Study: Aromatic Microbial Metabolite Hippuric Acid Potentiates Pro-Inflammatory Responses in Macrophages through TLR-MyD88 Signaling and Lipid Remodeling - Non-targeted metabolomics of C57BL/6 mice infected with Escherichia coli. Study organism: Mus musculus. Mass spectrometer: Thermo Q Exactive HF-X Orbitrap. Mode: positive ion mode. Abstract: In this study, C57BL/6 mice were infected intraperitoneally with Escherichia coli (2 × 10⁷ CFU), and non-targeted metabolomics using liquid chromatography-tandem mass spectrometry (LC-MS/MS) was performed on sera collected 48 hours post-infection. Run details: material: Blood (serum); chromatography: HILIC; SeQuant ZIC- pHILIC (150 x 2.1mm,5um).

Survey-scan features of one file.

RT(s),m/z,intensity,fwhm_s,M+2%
771,449.882,1.1e5,34,-
773,212.101,6.0e5,41,-
774,123.081,2.0e5,95,-
774,585.818,1.4e5,165,-
774,447.118,1.2e5,36,-
775,287.222,1.1e5,8,-
776,61.040,1.7e6,8,-
777,165.091,1.3e5,60,-
777,244.191,1.1e5,14,-
778,114.094,1.4e5,15,-
779,72.081,2.0e6,26,-
781,212.105,1.8e5,24,-
781,176.958,1.1e5,6,-
782,176.967,4.9e5,25,-
782,114.089,1.4e5,8,-
782,105.070,1.2e5,9,-
783,202.108,1.0e5,76,-
784,61.040,1.8e6,15,-
784,176.967,4.9e5,19,-
784,284.295,1.3e5,15,-
784,218.139,1.0e5,10,-
785,79.021,1.2e6,160,-
785,415.932,1.8e5,168,-
785,390.892,1.2e5,49,-
785,192.124,1.1e5,40,-
786,69.070,1.5e5,347,-
786,163.039,1.5e5,122,-
786,207.175,1.2e5,15,-
787,58.065,1.1e5,80,-
788,611.186,1.1e5,43,-
788,219.002,1.1e5,59,-
790,193.993,2.5e5,86,-
790,110.060,1.4e5,99,-
790,105.070,1.3e5,7,-
790,95.997,1.3e5,33,-
791,411.919,3.7e5,256,-
791,167.143,1.1e5,21,-
791,90.055,1.0e5,17,-
792,124.097,3.5e6,26,-
792,144.139,1.2e5,53,-
792,371.316,1.1e5,46,-
792,145.123,1.0e5,5,-
793,394.892,7.5e5,268,-
793,193.159,1.6e5,45,-
793,316.940,1.1e5,34,-
793,88.087,1.1e5,7,-
794,392.288,1.4e5,47,-
794,195.138,1.3e5,140,-
795,212.107,1.7e5,15,-
795,176.980,1.2e5,7,-
795,251.001,1.2e5,40,-
797,219.995,2.0e5,253,-
797,121.065,1.3e5,30,-
797,207.175,1.2e5,28,-
799,124.097,3.1e6,7,-
799,127.076,5.1e5,26,-
799,176.976,4.7e5,71,-
799,352.948,1.5e5,24,-
799,429.089,1.4e5,51,-
799,114.094,1.4e5,20,-
799,214.126,1.0e5,33,-
800,171.113,4.9e6,36,-
800,151.097,1.7e6,18,-
800,212.113,1.3e5,41,-
800,166.087,1.2e5,51,-
800,112.120,1.1e5,20,-
800,264.160,1.0e5,40,-
801,212.090,7.1e5,42,-
801,352.923,1.7e5,80,-
802,61.040,1.8e6,27,-
802,105.070,1.7e5,14,-
802,393.920,1.5e5,40,-
802,131.163,1.2e5,7,-
802,219.196,1.1e5,15,-
803,223.170,1.1e5,34,-
804,212.077,1.6e5,94,-
804,190.144,1.2e5,29,-
805,176.990,1.5e5,111,-
805,150.113,1.2e5,80,-
805,58.065,1.2e5,8,-
805,82.065,1.1e5,35,-
807,172.134,2.7e6,8,-
807,212.165,1.3e5,201,-
807,136.062,1.1e5,6,-
808,251.001,1.2e5,45,-
809,596.853,1.4e5,81,-
809,187.133,1.3e5,197,-
809,199.133,1.0e5,6,-
810,151.097,1.7e6,107,-
810,58.065,1.4e5,18,-
810,225.124,1.1e5,12,-
810,105.069,1.1e5,15,-
810,265.180,1.0e5,7,-
811,214.091,3.7e6,185,-
811,195.123,1.4e6,10,-
811,169.086,1.8e5,264,-
812,127.087,1.1e5,107,-
813,212.102,7.5e5,35,-
813,212.090,6.7e5,17,-
813,194.003,2.2e5,37,-
